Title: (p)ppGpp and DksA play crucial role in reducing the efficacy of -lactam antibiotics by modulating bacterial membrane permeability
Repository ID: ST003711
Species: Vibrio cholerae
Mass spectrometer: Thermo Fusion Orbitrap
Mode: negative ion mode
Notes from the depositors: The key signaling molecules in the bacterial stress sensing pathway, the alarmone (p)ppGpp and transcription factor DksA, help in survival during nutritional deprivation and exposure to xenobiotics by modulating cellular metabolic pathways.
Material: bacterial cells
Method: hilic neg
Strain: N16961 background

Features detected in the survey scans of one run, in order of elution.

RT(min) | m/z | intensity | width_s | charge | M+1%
4.16 | 282.8089 | 5.8e3 | 48 | - | -
4.16 | 702.3601 | 5.8e3 | 19 | - | -
4.16 | 418.9505 | 5.7e3 | 12 | - | -
4.16 | 171.0063 | 4.9e3 | 7 | - | -
4.16 | 183.1026 | 4.7e3 | 18 | - | -
4.19 | 466.1333 | 1.1e4 | 18 | - | -
4.19 | 266.7961 | 1.1e4 | 44 | - | -
4.19 | 359.1252 | 9.1e3 | 11 | - | -
4.19 | 367.1360 | 8.5e3 | 7 | - | -
4.19 | 72.0089 | 6.8e3 | 115 | - | -
4.19 | 598.7325 | 6.5e3 | 25 | - | -
4.19 | 254.9681 | 5.8e3 | 35 | - | -
4.19 | 280.9603 | 5.6e3 | 25 | - | -
4.19 | 376.7993 | 5.2e3 | 30 | - | -
4.22 | 143.0461 | 4.0e4 | 39 | - | -
4.22 | 376.9345 | 1.5e4 | 34 | - | -
4.22 | 258.9783 | 9.9e3 | 35 | - | -
4.22 | 370.8668 | 9.8e3 | 30 | - | -
4.22 | 292.8378 | 8.4e3 | 46 | - | -
4.22 | 213.0171 | 7.5e3 | 64 | - | -
4.22 | 616.4482 | 7.4e3 | 39 | - | -
4.22 | 136.9967 | 6.3e3 | 51 | - | -
4.22 | 612.4537 | 5.8e3 | 19 | - | -
4.22 | 115.0511 | 5.8e3 | 16 | - | -
4.22 | 302.8669 | 5.1e3 | 19 | - | -
4.25 | 280.0522 | 1.4e4 | 35 | - | -
4.25 | 466.5853 | 1.2e4 | 41 | - | -
4.25 | 398.1306 | 1.2e4 | 43 | - | -
4.25 | 290.8406 | 8.7e3 | 51 | - | -
4.25 | 153.0304 | 6.9e3 | 50 | - | -
4.25 | 278.8221 | 6.8e3 | 44 | - | -
4.25 | 343.7422 | 5.1e3 | 23 | - | -
4.25 | 114.0559 | 4.9e3 | 14 | - | -
4.28 | 392.6528 | 9.7e3 | 44 | - | -
4.28 | 141.0920 | 7.5e3 | 165 | - | -
4.28 | 444.7995 | 5.8e3 | 30 | - | -
4.28 | 324.9138 | 5.3e3 | 37 | - | -
4.31 | 278.0551 | 4.1e4 | 35 | - | -
4.31 | 182.8345 | 2.5e4 | 53 | - | -
4.31 | 102.9567 | 1.8e4 | 50 | - | -
4.31 | 314.7259 | 1.4e4 | 48 | - | -
4.31 | 480.5622 | 1.4e4 | 43 | - | -
4.31 | 540.5180 | 1.0e4 | 37 | - | -
4.31 | 186.8286 | 9.5e3 | 50 | - | -
4.31 | 708.3518 | 7.3e3 | 39 | - | -
4.31 | 394.6501 | 6.6e3 | 37 | - | -
4.31 | 478.5651 | 6.3e3 | 35 | - | -
4.31 | 486.5542 | 6.2e3 | 14 | - | -
4.31 | 286.8537 | 6.0e3 | 43 | - | -
4.31 | 300.7490 | 6.0e3 | 37 | - | -
4.31 | 366.7704 | 4.8e3 | 16 | - | -
4.34 | 332.6970 | 5.7e4 | 46 | - | -
4.34 | 258.7643 | 5.5e4 | 48 | - | -
4.34 | 165.0749 | 5.1e4 | 50 | - | -
4.34 | 330.6998 | 3.1e4 | 44 | - | -
4.34 | 318.7201 | 2.0e4 | 48 | - | -
4.34 | 336.6916 | 1.9e4 | 44 | - | -
4.34 | 406.6296 | 1.8e4 | 44 | - | -
4.34 | 240.7932 | 1.4e4 | 27 | - | -
4.34 | 410.6242 | 1.3e4 | 43 | - | -
4.34 | 484.5567 | 1.3e4 | 44 | - | -
4.34 | 556.4921 | 1.3e4 | 39 | - | -
4.34 | 690.3806 | 1.2e4 | 39 | - | -
4.34 | 244.7876 | 1.1e4 | 41 | - | -
4.34 | 177.0920 | 1.1e4 | 98 | - | -
4.34 | 288.0839 | 9.9e3 | 35 | - | -
4.34 | 404.6325 | 9.8e3 | 39 | - | -
4.34 | 558.4894 | 9.7e3 | 37 | - | -
4.34 | 542.5154 | 9.2e3 | 39 | - | -
4.34 | 614.4508 | 8.5e3 | 37 | - | -
4.34 | 632.4221 | 8.2e3 | 37 | - | -
4.34 | 560.4866 | 7.7e3 | 37 | - | -
4.34 | 704.3573 | 7.5e3 | 39 | - | -
4.34 | 357.7189 | 7.5e3 | 39 | - | -
4.34 | 692.3779 | 7.3e3 | 35 | - | -
4.34 | 618.4451 | 6.9e3 | 9 | - | -
4.34 | 417.1014 | 6.8e3 | 28 | - | -
4.34 | 361.7133 | 6.6e3 | 39 | - | -
4.34 | 285.7835 | 6.5e3 | 41 | - | -
4.34 | 507.5815 | 6.5e3 | 27 | - | -
4.34 | 446.7967 | 6.0e3 | 32 | - | -
4.34 | 212.0751 | 5.7e3 | 57 | - | -
4.34 | 674.4071 | 5.3e3 | 32 | - | -
4.34 | 470.5801 | 5.1e3 | 11 | - | -
4.36 | 390.0825 | 3.9e4 | 41 | 1 | 16
4.36 | 256.7672 | 3.9e4 | 48 | - | -
4.36 | 334.6942 | 3.8e4 | 44 | - | -
4.36 | 316.7230 | 2.7e4 | 44 | - | -
4.36 | 482.5594 | 2.0e4 | 39 | - | -
4.36 | 408.6268 | 1.9e4 | 44 | - | -
4.36 | 390.6554 | 1.2e4 | 43 | - | -
4.36 | 464.0149 | 1.1e4 | 21 | - | -
4.36 | 554.4948 | 1.1e4 | 27 | - | -
4.36 | 464.5879 | 1.0e4 | 34 | - | -
4.36 | 338.0187 | 9.6e3 | 28 | - | -
4.36 | 706.3545 | 9.1e3 | 32 | - | -
4.36 | 630.4248 | 9.0e3 | 35 | - | -
4.36 | 359.7160 | 9.0e3 | 43 | - | -
4.36 | 538.5209 | 8.1e3 | 34 | - | -
4.36 | 96.9219 | 7.7e3 | 44 | - | -
4.36 | 113.0606 | 6.4e3 | 30 | - | -
4.36 | 544.5127 | 6.4e3 | 12 | - | -
4.36 | 628.4277 | 6.0e3 | 25 | - | -
4.36 | 168.8575 | 6.0e3 | 50 | - | -
4.36 | 686.3868 | 5.9e3 | 23 | - | -
4.36 | 226.9367 | 5.5e3 | 37 | - | -
4.36 | 634.4196 | 5.3e3 | 34 | - | -
4.36 | 298.7520 | 5.3e3 | 7 | - | -
4.36 | 293.0032 | 5.3e3 | 32 | - | -
4.36 | 388.6582 | 5.1e3 | 16 | - | -
4.39 | 355.1090 | 1.1e4 | 37 | - | -
4.39 | 468.5828 | 8.9e3 | 37 | - | -
4.39 | 240.0016 | 8.1e3 | 58 | - | -
4.39 | 326.1100 | 7.9e3 | 34 | - | -
4.39 | 222.0304 | 7.8e3 | 43 | - | -
4.39 | 118.0409 | 6.4e3 | 18 | - | -
4.39 | 95.0249 | 6.3e3 | 133 | - | -
4.39 | 314.8850 | 6.2e3 | 21 | - | -
4.39 | 118.9693 | 5.7e3 | 62 | - | -
4.39 | 672.4101 | 4.8e3 | 9 | - | -
4.42 | 204.0199 | 2.8e4 | 46 | - | -
4.42 | 139.0229 | 2.6e4 | 227 | - | -
4.42 | 242.7904 | 1.6e4 | 46 | - | -
4.42 | 466.0122 | 8.3e3 | 37 | - | -
4.42 | 347.0766 | 5.3e3 | 12 | - | -
4.45 | 238.0044 | 2.5e4 | 46 | - | -
4.45 | 300.0857 | 6.7e3 | 23 | - | -
4.45 | 765.6514 | 6.1e3 | 11 | - | -
4.45 | 173.0818 | 5.8e3 | 44 | - | -
4.45 | 230.0671 | 5.5e3 | 16 | - | -
4.45 | 160.8436 | 5.0e3 | 20 | - | -
4.48 | 841.5809 | 6.0e3 | 12 | - | -
4.48 | 232.0592 | 5.0e3 | 32 | - | -
4.48 | 727.6778 | 4.9e3 | 14 | - | -
4.51 | 349.1254 | 2.7e4 | 9 | - | -
4.51 | 201.9679 | 1.5e4 | 9 | - | -
4.51 | 308.0989 | 8.4e3 | 9 | - | -
4.51 | 673.1742 | 6.5e3 | 14 | - | -
4.51 | 158.9117 | 6.2e3 | 76 | - | -
4.54 | 433.9443 | 8.1e3 | 41 | - | -
4.54 | 515.9083 | 6.3e3 | 20 | - | -
4.57 | 503.8824 | 3.8e4 | 41 | - | -
4.57 | 464.0230 | 1.7e4 | 37 | - | -
4.57 | 450.0073 | 1.4e4 | 35 | - | -
4.57 | 248.9734 | 9.5e3 | 108 | - | -
4.57 | 175.0724 | 8.3e3 | 67 | - | -
4.57 | 527.9268 | 7.1e3 | 39 | - | -
4.57 | 383.0362 | 6.1e3 | 32 | - | -
4.60 | 429.9497 | 4.3e4 | 39 | - | -
4.60 | 145.0505 | 2.6e4 | 41 | - | -
4.60 | 350.0718 | 2.0e4 | 37 | - | -
4.60 | 217.1194 | 1.7e4 | 19 | - | -
4.60 | 441.9758 | 1.3e4 | 21 | - | -
4.60 | 135.0297 | 1.3e4 | 44 | - | -
4.60 | 487.9083 | 1.3e4 | 41 | - | -
4.60 | 485.1194 | 1.0e4 | 14 | - | -
4.60 | 563.8381 | 8.6e3 | 43 | - | -
4.60 | 655.7422 | 7.1e3 | 39 | - | -
4.60 | 344.1353 | 6.8e3 | 9 | - | -
4.60 | 513.9110 | 5.9e3 | 32 | - | -
4.63 | 147.0450 | 4.4e4 | 32 | 1 | 13
4.63 | 439.9785 | 2.4e4 | 25 | - | -
4.63 | 262.0489 | 2.1e4 | 44 | - | -
4.63 | 248.0332 | 1.9e4 | 44 | - | -
4.63 | 413.9758 | 1.5e4 | 39 | - | -
4.63 | 385.1620 | 9.3e3 | 25 | - | -
4.63 | 212.0905 | 8.6e3 | 60 | - | -
4.63 | 478.0386 | 8.6e3 | 34 | - | -
4.63 | 687.0936 | 8.5e3 | 14 | - | -
4.63 | 537.9558 | 7.9e3 | 35 | - | -
4.63 | 561.8410 | 6.9e3 | 41 | - | -
4.63 | 424.0046 | 6.0e3 | 18 | - | -
4.63 | 862.9039 | 5.3e3 | 14 | - | -
4.63 | 448.0490 | 5.3e3 | 21 | - | -
4.63 | 267.0917 | 5.3e3 | 34 | - | -
4.63 | 118.0409 | 5.2e3 | 16 | - | -
4.63 | 438.0202 | 5.1e3 | 9 | - | -
4.66 | 603.1327 | 3.5e4 | 18 | - | -
4.66 | 677.0647 | 2.0e4 | 19 | 1 | 26
4.66 | 503.1746 | 1.7e4 | 16 | - | -
4.66 | 351.1774 | 1.5e4 | 34 | - | -
4.66 | 282.1418 | 1.0e4 | 30 | - | -
4.66 | 180.0594 | 9.5e3 | 43 | - | -
4.66 | 447.1636 | 9.2e3 | 18 | - | -
4.66 | 198.0748 | 7.4e3 | 55 | - | -
4.66 | 661.0909 | 6.9e3 | 14 | - | -
4.66 | 506.0933 | 6.9e3 | 27 | - | -
4.66 | 491.9028 | 6.7e3 | 37 | - | -
4.66 | 750.9968 | 6.2e3 | 16 | - | -
4.66 | 419.0129 | 6.1e3 | 41 | - | -
4.66 | 140.0352 | 5.7e3 | 34 | - | -
4.69 | 625.1975 | 1.5e4 | 30 | - | -
4.69 | 453.9941 | 1.4e4 | 39 | - | -
4.69 | 144.0453 | 1.3e4 | 108 | - | -
4.69 | 100.0402 | 1.2e4 | 39 | - | -
4.69 | 142.0508 | 1.2e4 | 85 | - | -
4.69 | 462.1480 | 1.0e4 | 28 | - | -
4.69 | 539.1514 | 9.0e3 | 30 | - | -
4.69 | 263.0887 | 6.7e3 | 41 | - | -
4.69 | 310.1510 | 6.5e3 | 20 | - | -
